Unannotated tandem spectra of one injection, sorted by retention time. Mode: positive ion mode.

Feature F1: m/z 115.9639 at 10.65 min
strong (>30%): 115.9644
medium (5-30%): 88.0777

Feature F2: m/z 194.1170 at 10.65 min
strong (>30%): 194.1163
medium (5-30%): 125.9653 126.9644 135.0464 151.0620 156.9778 161.0349 178.0256 182.0506

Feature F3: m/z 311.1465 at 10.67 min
strong (>30%): 97.0669 109.0646 113.0768 137.0596 158.0694 163.1093 171.0769 185.0959 213.0606 239.0684 245.0701 247.1655 248.0621 251.0715 251.0984 251.1337 257.0855 269.1465 275.2820 283.9075 287.0879 309.1369

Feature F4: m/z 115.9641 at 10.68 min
strong (>30%): 115.9613
medium (5-30%): 76.9376

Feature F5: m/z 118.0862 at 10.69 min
strong (>30%): 118.0855
medium (5-30%): 76.9322

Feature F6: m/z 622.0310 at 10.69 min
strong (>30%): 622.0328
medium (5-30%): 101.0601 161.0076 183.1323 186.0607 221.0716 227.9180 235.8724 265.0992 269.9378 274.9300 301.2167 345.2462 365.2855 369.1269 393.9685 477.9918 495.1525 513.9235 540.0019 556.1245 619.4794

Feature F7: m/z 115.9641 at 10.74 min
strong (>30%): 92.9474 115.9628

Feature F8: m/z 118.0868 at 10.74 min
strong (>30%): 118.0860
medium (5-30%): 95.0145

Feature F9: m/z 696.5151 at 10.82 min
strong (>30%): 570.5208 571.4768
medium (5-30%): 124.0476 133.0633 148.9942 162.9114 163.1459 313.2733 367.1829 420.3433 477.8041 495.7130 507.1865 535.6551 562.9313 570.4957 572.4874 574.4952 575.5105 693.3333 693.5371 693.6163

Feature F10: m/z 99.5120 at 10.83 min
strong (>30%): 88.0040 97.0094
medium (5-30%): 83.9982 89.0014

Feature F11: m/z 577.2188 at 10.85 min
strong (>30%): 349.1411
medium (5-30%): 81.0313 123.1192 137.0532 213.8458 242.8508 243.1743 244.1929 251.0676 252.0222 267.1193 272.0826 281.0707 283.1115 346.2418 350.1523 356.1757 495.6935 519.4054 560.2887 574.5466 575.5299

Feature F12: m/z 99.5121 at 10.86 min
strong (>30%): 88.0041 97.0088
medium (5-30%): 78.9980 82.0756 83.9953 87.9679 89.0033

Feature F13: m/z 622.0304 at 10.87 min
strong (>30%): 622.0293
medium (5-30%): 191.0855 201.0431 229.0862 239.0913 245.9319 246.0000 251.0866 271.9836 277.2049 285.1193 303.1331 343.1901 349.1600 353.9603 358.1977 387.1927 476.0079 540.1758 559.9838 619.4464 620.3120

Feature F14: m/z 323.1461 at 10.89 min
strong (>30%): 211.0750 239.0762 281.0782
medium (5-30%): 123.0779 125.0226 155.0833 180.9776 183.0834 213.0560 217.0491 225.0583 229.0491 235.1372 241.0480 269.1111 271.1003 280.1141 282.0832 285.2847 297.1151 299.0986 321.1658

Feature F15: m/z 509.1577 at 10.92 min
strong (>30%): 251.0701 281.0807
medium (5-30%): 165.0629 232.9672 249.1386 256.2608 265.0877 269.1189 276.8871 282.0829 283.2764 293.1388 299.0503 299.1035 321.2298 322.1042 465.2490 465.3295 467.6595 488.3233 506.3441 507.2892

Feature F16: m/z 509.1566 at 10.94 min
strong (>30%): 251.0658 281.0798 282.0855
medium (5-30%): 120.0465 156.9695 163.0294 253.1439 255.0090 256.2750 257.1492 269.0878 282.0486 299.0858 331.7575 338.1552 346.7811 363.2513 368.1830 468.8031 483.0048 507.2272 507.4161

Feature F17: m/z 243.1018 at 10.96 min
strong (>30%): 189.0553 243.1033
medium (5-30%): 128.9610 131.0494 159.0426 160.0481 187.0389 188.0674 200.0465 201.0559 211.0781 238.8727
weak (<5%): 117.0716 125.0886 147.0444 162.9140 165.0860 175.0028 183.0568 185.0559 201.0919 228.0382

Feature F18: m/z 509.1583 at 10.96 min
strong (>30%): 251.0711 281.0775 507.2578
medium (5-30%): 123.0404 136.0515 193.0850 210.1100 210.1427 221.0139 222.0899 253.1062 269.1692 279.1284 279.1469 281.0429 281.1249 282.0815 299.0869 322.2231 334.9060 367.1232 507.4783

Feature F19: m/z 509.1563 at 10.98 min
strong (>30%): 281.0773
medium (5-30%): 97.0978 109.0209 119.9658 171.0551 181.0932 184.8887 204.9318 208.8947 213.0833 239.0444 251.0697 265.9525 282.0750 299.0874 345.2487 397.1381 416.6987 465.1154 493.0256 507.3281 507.4085

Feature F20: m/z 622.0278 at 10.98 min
strong (>30%): 622.0309
medium (5-30%): 205.1240 209.0791 210.0815 219.9355 228.9102 245.9362 251.1268 255.0669 272.8753 279.8218 296.7964 327.1707 338.1077 347.1305 351.1881 362.2798 366.1441 447.2139 580.2938 618.5148 619.4905

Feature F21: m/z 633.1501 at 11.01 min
strong (>30%): 633.1523
medium (5-30%): 224.0639 242.0446 259.1023 311.1437 631.3425
weak (<5%): 227.0293 243.0752 252.1775 282.0462 327.1390 330.9837 338.0922 348.1274 365.2054 401.0788 409.1040 470.8242 480.8347 615.9623 630.6821 631.5654

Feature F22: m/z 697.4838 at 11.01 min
strong (>30%): 570.4985 571.4719 572.4860 573.5032 575.5021
medium (5-30%): 105.0723 112.0686 123.0810 123.1191 148.1178 164.9133 181.1573 265.2480 282.2861 290.0858 311.2599 316.2350 343.7807 442.2291 559.2431 576.5094 695.3516

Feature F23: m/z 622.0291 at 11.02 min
strong (>30%): 622.0300
medium (5-30%): 81.0699 104.9928 115.9604 153.0904 186.0269 203.9637 274.9370 281.2078 290.9271 311.1617 311.2958 311.8539 351.2039 351.9591 367.0303 378.2612 393.2401 452.0833 505.4049 581.0289 604.4669

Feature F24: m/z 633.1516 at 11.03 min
strong (>30%): 633.1490
weak (<5%): 123.0479 138.0706 167.1133 223.0742 225.0432 242.8724 243.0990 248.1501 253.1065 307.0918 349.0830 355.0746 360.0293 372.1077 373.0959 373.2381 374.1066 403.1898 447.1187 533.0240 631.3984

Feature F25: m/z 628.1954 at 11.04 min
strong (>30%): 225.0428 267.0006 355.0716 371.1043
medium (5-30%): 138.0663 139.0086 149.0433 151.1496 223.0666 226.9601 228.0167 237.1106 239.0260 281.0517 299.0663 315.0761 361.0246 372.1011 392.2415 445.1195 625.3674 625.4492

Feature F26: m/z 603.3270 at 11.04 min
strong (>30%): 345.2435 349.1423
medium (5-30%): 99.0425 112.0871 129.9937 197.1869 203.1794 242.8481 243.1694 271.2065 281.0798 292.1275 313.1126 343.1761 346.2386 441.3409 448.9259 487.2597 529.4172 539.8671 601.4642 601.5359

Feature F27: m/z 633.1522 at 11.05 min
strong (>30%): 633.1528
medium (5-30%): 167.0539 403.1877
weak (<5%): 132.0259 182.8956 224.0554 243.0574 269.9850 272.1584 304.9084 307.1456 307.2271 310.0725 338.0977 373.1035 373.1484 415.1297 460.0470 483.4512 507.4520 631.4921 631.5802

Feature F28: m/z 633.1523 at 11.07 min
strong (>30%): 633.1459
medium (5-30%): 122.0365 170.9520 193.0862 197.0766 201.0017 206.1888 208.0288 215.9348 253.1130 283.0443 312.2471 317.7256 328.8281 338.1030 339.1086 395.0125 403.2007 404.1881 589.2647 599.2869 631.4131

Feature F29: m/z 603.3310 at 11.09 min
strong (>30%): 243.1694 345.2421 349.1425
medium (5-30%): 81.0331 118.9600 121.1016 125.0521 158.0218 224.9189 231.0975 242.0972 244.1726 281.0904 309.9116 311.2181 350.1573 432.3541 437.1790 484.0383 581.1776 601.3927 601.4247

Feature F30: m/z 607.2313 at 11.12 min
strong (>30%): 349.1420
medium (5-30%): 82.9479 158.9650 195.0599 210.9644 242.8455 242.9437 281.0817 281.1104 286.9148 327.1572 346.2456 349.7254 350.1412 351.1425 353.0789 469.2845 485.2552 561.0775 566.8958 605.4251
weak (<5%): 243.1669

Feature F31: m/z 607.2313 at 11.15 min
strong (>30%): 349.1420
medium (5-30%): 93.0681 119.0845 139.0362 212.1507 237.1064 256.2189 281.0795 284.8134 290.2466 335.1782 347.2473 350.1483 351.1433 351.1714 392.0483 419.2177 481.4252 485.2427 519.3953 605.2823 605.4824

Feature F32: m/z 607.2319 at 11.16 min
strong (>30%): 349.1380
medium (5-30%): 133.0983 181.0872 193.0800 205.0786 209.0792 223.0813 249.1862 269.0399 279.1256 282.0891 283.0817 286.0492 350.1391 377.0994 434.2433 507.7897 520.3403 523.0076 529.4434 603.9624 605.3278

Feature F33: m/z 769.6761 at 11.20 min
strong (>30%): 164.9839 213.0039 769.6739
medium (5-30%): 84.0891 95.0843 195.9919 197.0135 197.0824 214.9851 229.0080 234.0237 236.9306 247.0141 251.0746 281.0804 281.1464 331.2539 332.2837 372.1188 499.8143 506.6926 685.9058

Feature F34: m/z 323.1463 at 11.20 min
strong (>30%): 213.0517 239.0703 241.0523 281.0795 282.0842 297.1119
medium (5-30%): 135.0087 156.0828 177.1010 181.0847 183.0825 198.0730 234.1268 249.1857 252.1119 271.0945 282.2664 285.1114 299.0887 311.1243 321.1504 323.1433

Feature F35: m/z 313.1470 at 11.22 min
strong (>30%): 257.0807 313.1441
medium (5-30%): 149.0643 171.0674 173.1384 179.1056 181.0849 185.0594 187.0390 187.1487 191.1353 197.0613 217.1543 218.8686 245.0820 258.0702 271.0921 293.0039 293.2070 308.8923 311.1333 311.1589

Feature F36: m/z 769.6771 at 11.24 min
strong (>30%): 97.0636 160.1263 178.9998 180.9872 181.9790 186.0492 193.9803 194.9919 196.9742 197.0160 198.9944 215.0471 217.0352 229.0005 293.1414 326.0584 332.2709 337.2326 383.8590 403.1047 511.0274 767.5176

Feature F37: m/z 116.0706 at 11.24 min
strong (>30%): 116.0706
weak (<5%): 97.9520

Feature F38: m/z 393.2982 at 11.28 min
strong (>30%): 149.0233 393.2948
medium (5-30%): 141.0700 162.9726 162.9983 165.9714 167.0305 167.0417 168.0103 195.1035 208.0203 220.0895 225.0600 239.0867 265.1052 331.7849 333.9763 337.2995 351.1352 367.2113 374.0700 391.2121

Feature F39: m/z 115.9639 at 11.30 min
strong (>30%): 115.9636
medium (5-30%): 76.9362 92.9501

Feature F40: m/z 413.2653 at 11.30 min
strong (>30%): 413.2635
medium (5-30%): 80.9512 98.9824 119.0834 123.0384 139.8939 167.0712 183.1021 195.1071 205.9809 209.0797 238.9232 254.1074 255.2128 269.1332 281.2943 285.1145 295.1269 311.1502 370.2658 411.1190 411.1578

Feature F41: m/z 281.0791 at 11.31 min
strong (>30%): 281.0816
medium (5-30%): 88.0744 97.1036 111.1080 114.0879 115.0757 121.0625 149.1369 169.0769 170.1581 178.0029 180.1767 205.0809 218.8672 221.1936 222.0875 224.8519 244.8369 265.2529 279.0326 279.0983 279.1239

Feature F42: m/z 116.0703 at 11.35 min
strong (>30%): 115.9642 116.0698
medium (5-30%): 116.1076

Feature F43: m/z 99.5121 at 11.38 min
strong (>30%): 88.0042 97.0094
medium (5-30%): 78.9968 79.9985 93.9992

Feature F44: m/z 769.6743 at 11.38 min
strong (>30%): 164.9841 178.9996 180.9782 194.9951 197.0103 210.9868 213.0055 769.6788
medium (5-30%): 107.0779 182.9646 214.9842 222.9983 229.0105 246.2288 307.1609 404.2052 405.1518 417.2740 541.2994 691.9218 758.9777 767.1306

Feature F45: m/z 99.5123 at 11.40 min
strong (>30%): 88.0050 97.0091
medium (5-30%): 79.9972 84.9935 88.9494 89.0021
weak (<5%): 92.9983 98.0109

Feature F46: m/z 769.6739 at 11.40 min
strong (>30%): 178.9989 180.9783 194.9909 196.9722 197.0121 198.9849 210.9922 769.6835
medium (5-30%): 179.9984 195.0152 198.0113 212.9740 214.0011 221.1111 259.1006 268.8229 279.2227 313.2795 357.1494 448.3865 560.8436 646.5809

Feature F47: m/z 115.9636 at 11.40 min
strong (>30%): 115.9627
medium (5-30%): 75.9445 97.9525

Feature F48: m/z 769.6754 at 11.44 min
strong (>30%): 178.9982 180.9791 197.0121 210.9922 769.6686
medium (5-30%): 108.0883 163.0703 164.9220 164.9862 165.9867 199.0061 209.0849 213.0083 215.0132 221.1161 240.8497 245.1835 251.0752 325.2127 331.2593 501.1530 582.2902

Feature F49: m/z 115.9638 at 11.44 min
strong (>30%): 92.9473 115.9656
medium (5-30%): 95.9532 98.0693

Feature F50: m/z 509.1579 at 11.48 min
strong (>30%): 281.0818
medium (5-30%): 162.9033 165.0511 182.1238 191.1822 223.0856 242.8526 251.0660 252.0715 256.2634 256.9196 269.0848 279.1118 284.2618 295.1130 299.0865 300.0924 378.2553 444.9629 471.1628 484.8351 507.1380

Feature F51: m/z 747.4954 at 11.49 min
strong (>30%): 148.9984 747.4984
medium (5-30%): 81.0694 83.0869 112.0829 170.9813 183.0418 237.1305 321.2234 325.0781 337.2564 339.2822 415.1246 429.1184 455.2045 467.2506 483.1927 622.5798 674.4132 707.0867 745.4727 745.8547

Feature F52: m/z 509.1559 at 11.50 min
strong (>30%): 251.0724 281.0794
medium (5-30%): 83.0502 89.8793 109.0699 123.0389 151.0330 186.1013 202.8992 205.1265 265.0592 267.0644 269.0782 279.1599 281.1357 282.0777 283.2642 319.1867 337.1994 350.8369 399.8051 507.1773

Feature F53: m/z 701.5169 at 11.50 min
strong (>30%): 80.9488 573.4818 575.5088 576.5145
medium (5-30%): 95.0942 123.0793 137.1314 155.0124 181.0792 184.0724 237.1854 269.0104 273.2204 295.1640 369.1856 377.1166 473.4020 576.6593 625.0568 698.5170 698.9518 699.5073

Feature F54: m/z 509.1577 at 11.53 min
strong (>30%): 281.0803
medium (5-30%): 130.0952 181.0466 227.0245 238.1105 251.0707 256.2698 257.2716 269.0815 282.0787 283.2724 295.1116 299.0900 301.1393 321.1071 339.0395 347.1830 382.0169 410.9707 465.3867 507.1760 507.3148

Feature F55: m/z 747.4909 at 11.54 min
strong (>30%): 148.9978 747.4982
medium (5-30%): 99.0503 123.0785 137.0630 167.0041 209.1582 216.9247 263.2318 306.2551 309.2920 310.3107 341.2935 413.1787 421.2228 467.2567 621.4905 622.4919 701.0166 745.3669 745.4645 745.5093

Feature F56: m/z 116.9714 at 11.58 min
strong (>30%): 87.9356 101.9407

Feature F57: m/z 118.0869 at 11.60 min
strong (>30%): 118.0860
medium (5-30%): 76.9327 98.9499

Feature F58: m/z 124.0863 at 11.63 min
strong (>30%): 115.9650 124.0854
medium (5-30%): 102.9666 116.9738

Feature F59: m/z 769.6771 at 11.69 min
strong (>30%): 164.9828 179.0007 194.9957 213.0069 769.6718
medium (5-30%): 135.1169 176.9807 180.9847 195.0221 196.9932 198.9925 210.9917 214.9839 228.9964 282.0790 310.2683 313.0866 470.9714 520.4173 645.5605 684.3175 766.5782

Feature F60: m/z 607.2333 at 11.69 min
strong (>30%): 349.1403
medium (5-30%): 87.0435 159.1046 177.1185 249.9946 259.0951 270.8678 277.0245 295.1505 295.1817 323.1534 345.1259 346.2488 350.1515 351.1555 354.2313 369.1581 379.1949 439.1335 479.2646 490.2694 604.4419

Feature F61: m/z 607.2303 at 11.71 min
strong (>30%): 349.1426
medium (5-30%): 124.0424 133.9780 158.9907 192.0748 192.1064 253.1040 271.1200 277.1753 283.2521 284.8272 291.1656 325.1950 333.1389 347.2367 383.0163 391.1937 393.2661 395.1859 458.2134 568.7540 605.4062

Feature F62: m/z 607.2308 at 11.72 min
strong (>30%): 349.1390
medium (5-30%): 125.0939 138.0597 147.0663 149.0570 153.0923 163.0650 182.0812 195.0995 273.0480 306.0923 322.1795 345.0005 345.2466 346.2443 350.1432 533.2416 559.7381 587.3571 605.3586 605.4303 605.4786

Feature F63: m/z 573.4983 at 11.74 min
strong (>30%): 349.1479 573.4985
medium (5-30%): 90.9760 107.0862 151.1451 177.0136 202.8706 214.9743 235.1302 249.1138 259.1006 269.1332 290.9205 291.1573 301.1953 309.1411 309.3298 310.1362 320.0136 345.2379 346.2418 571.3961

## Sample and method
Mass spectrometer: maXis 4G
Study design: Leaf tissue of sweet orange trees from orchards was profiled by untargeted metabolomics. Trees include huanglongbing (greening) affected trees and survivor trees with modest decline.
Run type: blank
Method: maXis 4G LC-MS
Project: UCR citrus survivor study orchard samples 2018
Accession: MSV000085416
